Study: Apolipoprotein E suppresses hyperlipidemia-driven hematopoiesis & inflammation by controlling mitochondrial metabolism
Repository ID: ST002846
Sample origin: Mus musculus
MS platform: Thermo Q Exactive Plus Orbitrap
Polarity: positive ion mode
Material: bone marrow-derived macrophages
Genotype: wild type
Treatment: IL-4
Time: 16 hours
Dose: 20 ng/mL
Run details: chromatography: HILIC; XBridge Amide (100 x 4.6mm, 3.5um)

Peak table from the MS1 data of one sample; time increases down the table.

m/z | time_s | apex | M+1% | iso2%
105.083 | 671 | 3.1e5 | - | -
347.964 | 671 | 2.9e5 | - | -
582.995 | 671 | 2.4e5 | - | -
190.003 | 671 | 2.0e5 | - | -
872.493 | 673 | 3.8e5 | - | -
846.024 | 673 | 3.0e5 | - | -
62.982 | 673 | 2.9e5 | - | -
656.966 | 673 | 2.8e5 | - | -
104.997 | 674 | 1.5e6 | - | -
351.019 | 674 | 1.2e6 | - | -
185.811 | 674 | 1.1e6 | - | -
188.190 | 674 | 1.0e6 | - | -
271.062 | 674 | 9.9e5 | - | -
63.997 | 674 | 7.7e5 | - | -
104.952 | 674 | 7.6e5 | - | -
105.495 | 674 | 6.8e5 | - | -
104.493 | 674 | 6.7e5 | - | -
63.778 | 674 | 5.8e5 | - | -
64.255 | 674 | 5.5e5 | - | -
527.490 | 674 | 5.2e5 | - | -
354.080 | 674 | 5.1e5 | - | -
650.493 | 674 | 4.4e5 | - | -
667.988 | 674 | 4.0e5 | - | -
769.001 | 674 | 3.5e5 | - | -
64.022 | 674 | 3.5e5 | - | -
682.019 | 674 | 3.4e5 | - | -
691.495 | 674 | 3.4e5 | - | -
831.992 | 674 | 3.3e5 | - | -
500.992 | 674 | 3.0e5 | - | -
104.543 | 674 | 2.5e5 | - | -
434.985 | 674 | 2.4e5 | - | -
374.963 | 676 | 1.6e6 | - | -
721.520 | 676 | 6.0e5 | - | -
266.951 | 676 | 4.3e5 | - | -
105.496 | 676 | 3.0e5 | - | -
432.667 | 676 | 2.0e5 | - | -
187.008 | 677 | 7.2e5 | - | -
685.509 | 677 | 6.0e5 | - | -
188.193 | 677 | 4.9e5 | - | -
187.012 | 677 | 4.9e5 | - | -
